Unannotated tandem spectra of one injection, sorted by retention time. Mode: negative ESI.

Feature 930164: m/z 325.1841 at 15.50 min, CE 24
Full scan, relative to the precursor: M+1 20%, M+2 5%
strong (>30%): 325.1840 183.0111
medium (5-30%): 238.0504 304.9825 185.0080 184.0172 306.9967 180.9916 149.0947 240.9864 197.0253 260.9736
weak (<5%): 246.9778 242.9871 276.9915 228.9809 246.9964 305.0027 199.0024 216.9868 119.0479 278.9988 238.9898 237.0012 288.9883 176.9962 241.9941 152.8839

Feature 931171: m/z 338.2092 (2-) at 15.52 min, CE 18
strong (>30%): 340.2006 340.9834 183.0121 318.9858 300.9891 298.9938 341.1962 252.9870 254.9847 278.9853
medium (5-30%): 236.9972 298.9740 290.9883 116.9955 212.9766 216.9891 166.9933 320.9889 275.9784 255.0059 154.9932 108.9888 232.9897 217.0071 292.9785 148.0980 124.9868 123.0026

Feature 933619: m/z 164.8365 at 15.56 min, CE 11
strong (>30%): 164.8342 116.9955 122.9339
medium (5-30%): 133.8875 144.9861 122.8796

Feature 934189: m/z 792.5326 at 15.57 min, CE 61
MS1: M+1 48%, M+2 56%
strong (>30%): 279.2319 255.2321
medium (5-30%): 281.2479 280.2350 256.2370 168.0432 279.1879 255.1977
weak (<5%): 224.0667 144.8683 228.9884 282.2503 462.9987 256.1923 340.9821 266.9865 304.9765 176.9946 257.2403 556.9932 130.9897 507.9776 274.1846 384.0143 258.7625 425.9758 216.9936 452.9810

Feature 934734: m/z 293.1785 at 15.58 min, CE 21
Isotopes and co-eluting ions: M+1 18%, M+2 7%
strong (>30%): 293.1789
medium (5-30%): 256.9840 252.9884 228.9869 266.9878 178.9932 216.9891 146.9888 167.1444 226.9951 272.9834 254.9878 236.9981 108.9936 193.1574 147.9952 234.9934 183.0069 193.1169 275.0110 274.9926 180.9965 256.9536 276.9908 257.0009 251.0100 128.9978 160.9933

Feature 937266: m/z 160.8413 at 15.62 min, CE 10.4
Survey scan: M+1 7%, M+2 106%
strong (>30%): 160.8412 114.9991 103.0000 126.9276
medium (5-30%): 118.0203 141.9665

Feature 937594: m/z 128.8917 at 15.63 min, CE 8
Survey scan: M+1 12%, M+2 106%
strong (>30%): 128.8898 109.0041

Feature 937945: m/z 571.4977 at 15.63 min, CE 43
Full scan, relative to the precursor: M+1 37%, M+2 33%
strong (>30%): 146.8665 320.9971 354.9791 452.9691 366.9807 378.9850 326.9825 214.9973 150.8864 358.9725 426.9809 236.9922 248.9958 130.9937 370.9870 257.0013 396.9817 264.9902 352.9616 316.9956 436.9888 282.9927 280.9719 101.0619 381.0224 417.0307 428.9500 198.9902

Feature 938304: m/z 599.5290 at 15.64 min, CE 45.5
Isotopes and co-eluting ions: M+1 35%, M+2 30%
strong (>30%): 221.1166 125.0957 170.8828 352.9887 144.8709 500.9676 180.9873 147.0316 396.9933 434.9847 254.7702 374.9842 510.9754 317.1537 162.9657 130.9937 342.9790 340.9828 239.0004 376.9814 358.9531 250.8121 511.0001 315.0064 139.0731 278.9746 102.9959 170.9880

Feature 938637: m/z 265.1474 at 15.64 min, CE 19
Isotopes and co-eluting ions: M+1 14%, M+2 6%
strong (>30%): 265.1473
medium (5-30%): 178.9927 146.8667 182.9838 148.8627 216.9920 154.9887 108.9902 244.9787 180.9934 147.0057 247.0014 112.9845 121.0312 240.9847 116.9921 226.9921 139.0120 222.9959 206.9921 216.9331 245.0139 174.9818 150.8897 194.9857 196.9946 169.0459
weak (<5%): 140.9969

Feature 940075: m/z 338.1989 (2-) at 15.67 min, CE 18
strong (>30%): 183.0124 340.2011 340.9826 318.9818 254.9879 290.9873 278.9890 341.1938 236.9967
medium (5-30%): 298.9931 320.9792 216.9897 252.9884 338.2031 204.9895 164.9950 320.9965 214.9937 301.0033 272.9938 146.8624 245.0039 280.9886 116.9955 167.0101 140.9951 212.9779 220.9863

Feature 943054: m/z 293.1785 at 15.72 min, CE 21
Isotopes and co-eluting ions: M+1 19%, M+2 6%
strong (>30%): 293.1792
medium (5-30%): 266.9886 228.9897 136.0893 252.9907 226.9885 178.9923 254.9880 130.9934 256.9864 117.0159 193.1588 266.9669 242.9852 120.9901 253.0092 246.9969 182.9933 216.9890 244.9839 249.0116 255.0060 234.9789 248.9974 143.0031 187.0192 234.9982 206.9866

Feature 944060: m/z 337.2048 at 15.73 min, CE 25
strong (>30%): 183.0117
medium (5-30%): 278.9871 337.2025 316.9838 254.9860 216.9893 116.9941 318.9822 193.0071 184.0192 290.9878 252.9873 298.9911 256.9827 197.0276 248.9896 300.9904 122.9758 146.8671 320.9903 240.9913 236.9938 128.9948 292.9859 202.9935 147.0072 190.9930 233.0048

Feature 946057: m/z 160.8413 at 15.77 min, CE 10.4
strong (>30%): 160.8373 103.0000 127.8713 142.8692
medium (5-30%): 147.8808 114.9956

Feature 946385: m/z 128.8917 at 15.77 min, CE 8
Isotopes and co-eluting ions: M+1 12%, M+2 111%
strong (>30%): 128.8910

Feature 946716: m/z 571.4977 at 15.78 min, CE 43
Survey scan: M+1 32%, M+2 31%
strong (>30%): 204.9849 146.8647 210.0183 472.9770 328.9638 392.9922 144.8617 300.9886 180.9879 402.9823 340.9924 368.9897 436.9823 231.0007 131.9934 125.0988 108.0249 315.0060 329.0054 270.9641 250.9957 193.0045 422.9981 195.0069 186.9982 322.0455 148.8621 164.9856

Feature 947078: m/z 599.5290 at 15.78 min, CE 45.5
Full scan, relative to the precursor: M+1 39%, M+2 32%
strong (>30%): 376.9823 125.0971 254.7702 333.9848 146.8664 416.9843 144.8697 340.9844 171.1053 464.9738 351.0076 334.9774 190.9679 394.9330 129.0559 399.0227 432.0192 147.9016 406.9845 192.9801 290.9768 514.9581 221.1116 330.9789 396.9867 405.9642 170.9767 378.9498

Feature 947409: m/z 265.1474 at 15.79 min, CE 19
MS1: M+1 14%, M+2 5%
strong (>30%): 265.1476
medium (5-30%): 216.9898 148.8625 147.0074 228.9875 121.0268 244.9794 104.9959 197.0009 146.9887 204.9922 128.9853 152.9964 119.9653 176.9935 152.8760 216.9585 183.0072 107.0091 203.8426 108.9907 146.8663 226.9987 146.8412
weak (<5%): 116.9574 136.9866 248.9756 198.9974

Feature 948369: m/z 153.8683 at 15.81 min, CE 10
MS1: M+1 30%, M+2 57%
strong (>30%): 110.9091 153.8686 118.8990 120.8980
medium (5-30%): 128.9967 112.9030 123.0124 100.9335 128.8987

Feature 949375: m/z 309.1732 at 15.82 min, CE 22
strong (>30%): 183.0118 309.1719
medium (5-30%): 184.0171 290.9886 204.9917 240.9887 244.9839 176.9960 270.9911 149.0973 144.8687 271.0038 178.9937 252.9895 250.9912 288.9802 242.9819 158.9892 269.0151 206.9892 273.0179 173.0019 132.8838 152.0840
weak (<5%): 272.9918 268.9827 130.9917 181.0059

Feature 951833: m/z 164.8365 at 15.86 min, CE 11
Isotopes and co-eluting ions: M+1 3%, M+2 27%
strong (>30%): 164.8380 117.9980
medium (5-30%): 124.0155 103.0208 131.8639 133.8667 146.0362 122.8782 116.9993 128.9967

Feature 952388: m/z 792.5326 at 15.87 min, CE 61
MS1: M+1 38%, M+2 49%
strong (>30%): 279.2326 255.2326
medium (5-30%): 281.2460 280.2339 168.0446 256.2296 224.0700
weak (<5%): 144.8677 488.9924 258.7608 290.9856 536.9745 602.9694 343.0003 380.9774 154.9896 282.2500 130.8876 124.9909 256.7673 153.0069 524.9549 279.1777 264.9884 505.9635 376.9798 487.0026 412.9763

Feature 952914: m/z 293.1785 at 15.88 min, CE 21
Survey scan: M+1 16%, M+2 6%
strong (>30%): 293.1789 254.9857
medium (5-30%): 226.9828 266.9867 252.9917 256.9826 204.9874 130.9822 248.9916 179.0207 178.9907 228.9841 192.1143 183.0118 245.9898 216.9890 194.1624 274.9872 116.9960 264.9833 276.9920 206.9874 136.0877 198.9608 149.0213 140.9931 185.0008 272.9926

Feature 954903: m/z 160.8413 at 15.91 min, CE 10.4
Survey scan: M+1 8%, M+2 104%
strong (>30%): 160.8421
medium (5-30%): 142.9894 119.0137 121.0284

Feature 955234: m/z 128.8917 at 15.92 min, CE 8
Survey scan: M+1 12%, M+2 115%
strong (>30%): 128.8932 100.9335

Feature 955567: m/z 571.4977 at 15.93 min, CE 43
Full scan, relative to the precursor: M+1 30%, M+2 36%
strong (>30%): 216.9889 144.8682 400.9798 390.9859 428.9709 362.9816 450.0154 146.8681 164.8330 329.0013 300.9763 426.9985 348.9911 455.0088 268.7768 170.0072 384.9920 183.1249 292.9836 440.9380 352.7521 408.9877 435.0275
medium (5-30%): 451.9586 370.8677 173.0061 428.8988 350.0326

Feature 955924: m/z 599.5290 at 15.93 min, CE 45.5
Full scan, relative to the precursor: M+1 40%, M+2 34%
strong (>30%): 266.9844 376.9824 362.9886 462.9976 262.7826 273.9970 375.9928 402.9743 146.8626 356.9755 281.0795 187.0966 254.7686 364.9863 541.9795 292.9537 520.9967 243.9850 216.9684 340.9869 307.0049 345.0127 274.9774 482.9743 446.9796 390.9843 109.0225 326.9798

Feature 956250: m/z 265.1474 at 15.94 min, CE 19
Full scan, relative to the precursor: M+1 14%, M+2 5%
strong (>30%): 265.1482 216.9869
medium (5-30%): 116.9945 228.9882 178.9921 217.9929 170.9881 245.0076 139.0177 182.9845 121.0320 244.9836 147.0080 128.9931 148.8647 248.9754 208.9450 146.8506 198.9859 146.8663 202.9884 219.9693 159.0072 179.0345 111.0232 130.9937 251.9847
weak (<5%): 206.0150

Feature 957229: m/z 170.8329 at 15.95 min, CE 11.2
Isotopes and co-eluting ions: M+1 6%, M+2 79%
strong (>30%): 123.0032 120.9901 131.0832 104.9956 145.0297 152.9938 127.8603 135.8927
medium (5-30%): 167.0358 120.9670 104.9788 102.9998 132.9922 170.8351 127.0387 133.8989 150.9881 128.8837 127.0034
weak (<5%): 137.8930

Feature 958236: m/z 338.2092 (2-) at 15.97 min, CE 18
strong (>30%): 340.2032 183.0112 340.9800 341.1979 298.9926 278.9838 254.9853 216.9877
medium (5-30%): 116.9954 300.9952 318.9821 290.9860 319.0104 320.9850 236.9940 204.9853 184.0167 146.8665 260.9982 272.9885 270.9822 231.0032 128.9940 212.9767 280.9940 339.9993 270.9977 254.9448

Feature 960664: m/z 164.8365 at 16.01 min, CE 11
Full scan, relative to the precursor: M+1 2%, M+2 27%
strong (>30%): 164.8383 121.0298
medium (5-30%): 114.9995 116.9888 115.9984 130.8661 122.8625 120.9328
weak (<5%): 123.0054

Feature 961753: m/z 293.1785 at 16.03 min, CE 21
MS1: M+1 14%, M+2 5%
strong (>30%): 293.1770 228.9899 266.9883 252.9860
medium (5-30%): 193.1587 256.9847 206.9865 249.0168 272.9948 134.8849 276.9901 244.9833 116.9948 254.9838 183.0124 234.9840 209.0050 179.0159 246.0228 275.0078 204.9890 140.9932 255.0059 216.9879 171.0062 118.9910 202.9915 236.9970

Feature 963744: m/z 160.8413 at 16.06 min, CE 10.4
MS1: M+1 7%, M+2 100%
strong (>30%): 160.8393 119.0189 140.9934
medium (5-30%): 144.9736 104.0315 123.0088

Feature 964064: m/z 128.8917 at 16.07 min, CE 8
strong (>30%): 128.8913 128.9967
medium (5-30%): 129.0917
weak (<5%): 128.9151

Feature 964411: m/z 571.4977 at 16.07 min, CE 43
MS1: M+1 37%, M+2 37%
strong (>30%): 432.9894 454.9739 165.0937 242.9858 366.9862 304.9772 146.8678 380.9754 112.9198 388.9919 174.9997 130.8879 330.9820 302.9957 424.9626 387.9802 324.0121 128.8904 350.9828 490.9241 488.9520 297.9812 427.0180 181.0007 215.0134 334.9955 314.9129 416.9760

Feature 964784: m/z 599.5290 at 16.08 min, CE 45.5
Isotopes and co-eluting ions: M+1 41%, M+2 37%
strong (>30%): 376.9815 221.1171 260.9911 256.7665 186.9900 346.9837 396.9860 125.0962 314.9792 405.0182 146.8680 204.9883 396.9359 326.9849 324.9913 174.9879 442.9832 256.7881 445.9729 199.9093 532.9631 296.9908 286.9762 113.0236 131.0336 357.9564 223.0000 474.9624

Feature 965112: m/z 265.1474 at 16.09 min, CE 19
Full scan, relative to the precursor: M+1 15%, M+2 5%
strong (>30%): 265.1461
medium (5-30%): 178.9908 148.8610 198.9915 146.8667 147.0030 228.9889 176.9967 168.8551 216.9872 180.9875 121.0292 197.0056 166.9835 229.8833 217.9914 204.9688 198.9707 182.9745 244.9846 116.9967
weak (<5%): 208.0198 145.0674 204.9858 150.8581 155.0123 223.0209 120.0787

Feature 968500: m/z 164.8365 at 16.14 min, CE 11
strong (>30%): 164.8369 116.9936
medium (5-30%): 114.9993 126.9922
weak (<5%): 119.0142 114.8798

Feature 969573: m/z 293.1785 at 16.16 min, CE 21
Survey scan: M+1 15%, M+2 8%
strong (>30%): 293.1788 228.9907
medium (5-30%): 226.9939 256.9841 216.9899 254.9872 252.9897 228.9738 204.9829 216.9759 266.9844 161.0036 276.9900 206.9864 275.0005 140.9940 273.0004 136.0887 118.9946 126.9982 185.0014 178.9907 142.9900 211.0001 137.0005 213.9928 214.9776 248.9933

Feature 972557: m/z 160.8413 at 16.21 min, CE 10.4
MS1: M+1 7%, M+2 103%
strong (>30%): 160.8399
medium (5-30%): 118.0273 142.9892
weak (<5%): 114.9993 143.0140

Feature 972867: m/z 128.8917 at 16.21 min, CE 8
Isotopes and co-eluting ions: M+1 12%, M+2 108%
strong (>30%): 128.8903
medium (5-30%): 128.9912

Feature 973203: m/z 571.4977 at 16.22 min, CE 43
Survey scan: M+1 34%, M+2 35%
strong (>30%): 146.8686 364.9789 145.0463 144.8689 130.8981 342.9910 278.9856 148.8596 244.9798 357.0022 250.9886 116.9856 338.9852 244.9987 348.7617 108.9898 317.9915 236.9929 426.9607 169.0351 192.9904 318.9820 309.9829 462.9793 336.9917 246.9871 294.9995 346.9877

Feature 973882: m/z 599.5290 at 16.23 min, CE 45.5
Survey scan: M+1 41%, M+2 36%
strong (>30%): 187.0982 376.9817 146.8657 396.9822 376.9607 266.9875 142.9881 268.9697 392.9977 338.9848 368.9829 371.0059 340.9838 132.9897 125.0973 390.9834 243.9902 366.9759 264.7748 140.9932 258.7532 416.9792 462.9833 417.0170 249.1237 337.9800 431.9702 245.0302

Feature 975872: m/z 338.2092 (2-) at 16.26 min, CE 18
strong (>30%): 340.2016 183.0119 278.9846 340.9872 318.9837 341.1968 216.9865 290.9858
medium (5-30%): 320.9928 254.9848 300.9893 298.9928 321.0154 202.9884 252.9900 318.9542 184.0192 236.9904 255.0054 254.9487 280.9834 299.0137 111.0044 116.9958 234.9799 212.9737 257.0021 271.0025

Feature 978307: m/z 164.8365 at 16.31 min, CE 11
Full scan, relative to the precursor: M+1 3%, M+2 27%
strong (>30%): 164.8342 116.9932
medium (5-30%): 122.9358 132.8614 122.8867 117.9000 116.9756 147.0098 127.0034 114.9957
weak (<5%): 122.9048

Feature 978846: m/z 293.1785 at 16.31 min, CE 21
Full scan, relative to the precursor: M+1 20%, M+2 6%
strong (>30%): 293.1787 178.9928
medium (5-30%): 183.0114 256.9838 266.9806 246.9894 252.9870 180.9820 216.9888 244.9837 191.9943 251.9836 237.0844 147.0058 193.1544 166.9913 129.0128 176.9956 226.9921 130.9927 277.0062 132.9819 276.9880 158.9999 273.0467 159.0512 154.9796 234.9764

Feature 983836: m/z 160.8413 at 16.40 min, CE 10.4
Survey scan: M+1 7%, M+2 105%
strong (>30%): 160.8415
medium (5-30%): 120.9869 144.8897 144.9819 118.0286 115.9684 140.9990 142.9931 116.9982

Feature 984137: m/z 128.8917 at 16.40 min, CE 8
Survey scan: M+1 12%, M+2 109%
strong (>30%): 128.8910
medium (5-30%): 101.9217 102.9859
weak (<5%): 101.9351

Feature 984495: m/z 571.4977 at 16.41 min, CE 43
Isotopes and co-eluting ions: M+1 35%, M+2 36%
strong (>30%): 426.9852 342.9926 144.8718 413.0049 378.9863 146.8658 219.0879 483.2394 266.9808 394.9835 350.9901 315.0062 142.1205 414.0018 384.0153 387.0028 254.9844 368.6620 118.9953 190.0511 154.9717 260.9954 284.9977 144.8598 200.9976 223.1198 392.9926 458.9716

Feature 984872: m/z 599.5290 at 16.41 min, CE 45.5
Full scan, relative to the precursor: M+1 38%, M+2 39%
strong (>30%): 240.9890 314.9938 187.0951 144.8695 252.9868 376.9742 400.9843 242.9851 350.9620 454.9926 266.9995 216.9752 115.0371 219.9895 364.9810 302.9881 135.0417 301.0003 185.9928 125.0957 256.7670 377.9791 191.9704 164.9960 433.0113 146.8663 168.9901 414.9808

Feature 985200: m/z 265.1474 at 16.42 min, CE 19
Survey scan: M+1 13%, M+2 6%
strong (>30%): 265.1481
medium (5-30%): 206.9871 216.9860 146.8647 148.8617 228.9856 116.9955 160.9984 244.9870 226.9905 218.9841 246.9955 112.9843 192.9885 248.9980 179.0111 147.0070 119.0104 198.9993 108.0539 178.0034 183.0112
weak (<5%): 227.0052 174.9872 209.0003 247.9964 107.0506 240.9900

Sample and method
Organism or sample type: Homo sapiens
Mass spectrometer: Agilent 6550 QTOF
Method: RPLC negative mode
Material: follicular fluid
Clinical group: unexplained infertility
Run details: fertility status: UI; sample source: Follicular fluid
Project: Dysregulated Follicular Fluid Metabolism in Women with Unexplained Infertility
